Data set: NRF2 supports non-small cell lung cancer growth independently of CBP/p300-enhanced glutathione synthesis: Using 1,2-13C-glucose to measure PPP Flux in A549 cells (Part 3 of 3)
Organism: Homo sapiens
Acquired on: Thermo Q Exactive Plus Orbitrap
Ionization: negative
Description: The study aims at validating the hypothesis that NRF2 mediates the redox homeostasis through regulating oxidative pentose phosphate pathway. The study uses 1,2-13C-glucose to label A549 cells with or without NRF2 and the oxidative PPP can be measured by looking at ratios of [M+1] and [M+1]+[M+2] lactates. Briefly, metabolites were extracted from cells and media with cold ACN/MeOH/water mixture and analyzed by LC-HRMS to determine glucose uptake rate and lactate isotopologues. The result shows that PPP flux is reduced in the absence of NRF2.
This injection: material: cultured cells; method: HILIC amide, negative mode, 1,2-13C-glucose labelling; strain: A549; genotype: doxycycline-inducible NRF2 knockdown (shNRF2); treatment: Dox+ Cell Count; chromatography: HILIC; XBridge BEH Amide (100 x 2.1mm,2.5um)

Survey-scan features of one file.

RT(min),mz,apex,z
4.25,376.060,3.6e6,-
4.25,566.043,3.5e6,-
4.25,363.076,3.4e6,-
4.25,445.079,3.4e6,1
4.25,744.066,2.9e6,1
4.25,540.066,2.2e6,-
4.25,281.073,1.6e6,-
4.25,116.971,1.5e6,-
4.25,691.089,1.0e6,-
4.25,304.854,9.7e5,3
4.25,431.064,8.3e5,-
4.25,608.054,6.2e5,-
4.25,486.046,6.0e5,-
4.25,294.982,5.8e5,-
4.25,306.019,5.6e5,-
4.25,468.705,4.5e5,-
4.25,365.083,4.4e5,-
4.25,595.069,3.7e5,-
4.26,456.017,4.8e6,-
4.26,458.063,3.1e6,-
4.26,527.082,2.4e6,1
4.26,375.015,1.7e6,-
4.26,622.070,1.6e6,-
4.26,129.004,1.2e6,-
4.26,386.784,8.1e5,-
4.26,826.069,6.2e5,-
4.26,64.452,5.8e5,-
4.26,171.040,4.5e5,-
4.26,248.980,4.2e5,-
4.26,731.012,3.4e5,-
4.26,440.998,4.6e6,-
4.26,704.073,8.5e5,-
4.26,280.979,6.7e5,-
4.26,280.042,5.2e5,-
4.26,73.564,3.9e5,-
4.26,605.005,2.0e6,1
4.26,539.021,1.2e6,-
4.27,294.057,2.9e6,-
4.27,457.018,1.3e6,-
4.27,124.000,4.2e6,-
4.27,783.026,1.9e6,1
4.27,198.049,1.8e6,-
4.27,241.092,1.2e6,-
4.27,879.045,1.1e6,-
4.27,442.002,7.4e5,-
4.27,76.256,7.3e5,-
4.27,68.781,5.6e5,-
4.27,277.995,5.4e5,-
4.27,143.023,4.9e5,-
4.27,77.893,3.2e5,-
4.28,130.061,3.0e6,-
4.28,141.008,2.4e6,-
4.28,622.082,2.1e6,-
4.28,305.009,1.3e6,-
4.28,79.450,9.5e5,-
4.28,70.450,5.3e5,-
4.28,249.976,4.9e5,-
4.28,444.985,4.5e5,-
4.28,405.098,4.4e5,-
4.28,376.072,5.0e6,-
4.28,458.076,4.4e6,1
4.28,294.068,3.9e6,-
4.28,523.001,3.3e6,1
4.28,540.080,2.7e6,1
4.28,704.083,1.5e6,-
4.28,141.006,1.5e6,-
4.28,305.195,1.3e6,-
4.28,387.272,1.2e6,-
4.28,362.056,1.0e6,-
4.28,444.059,9.9e5,-
4.28,127.046,9.0e5,-
4.28,82.002,8.6e5,-
4.28,223.127,7.8e5,-
4.28,112.050,6.8e5,-
4.28,95.980,6.1e5,-
4.28,283.114,3.9e5,-
4.28,77.893,3.7e5,-
4.29,468.995,1.3e6,-
4.29,526.062,7.1e5,-
4.29,551.449,4.3e5,-
4.29,293.012,9.9e5,-
4.29,469.356,6.7e5,-
4.29,370.011,5.0e5,-
4.30,79.450,1.0e6,-
4.31,621.025,9.2e5,-
4.31,118.968,5.9e5,-
4.31,554.040,8.4e5,-
4.31,472.037,7.6e5,-
4.31,168.989,4.2e5,-
4.31,223.005,3.6e5,-
4.32,305.042,1.6e6,-
4.32,469.064,1.2e6,-
4.32,166.995,7.6e5,-
4.32,68.781,6.0e5,-
4.32,195.050,1.3e6,-
4.32,469.057,8.6e5,-
4.32,222.912,7.4e5,-
4.32,145.013,5.6e5,-
4.32,495.009,5.2e5,-
4.33,248.999,8.3e5,-
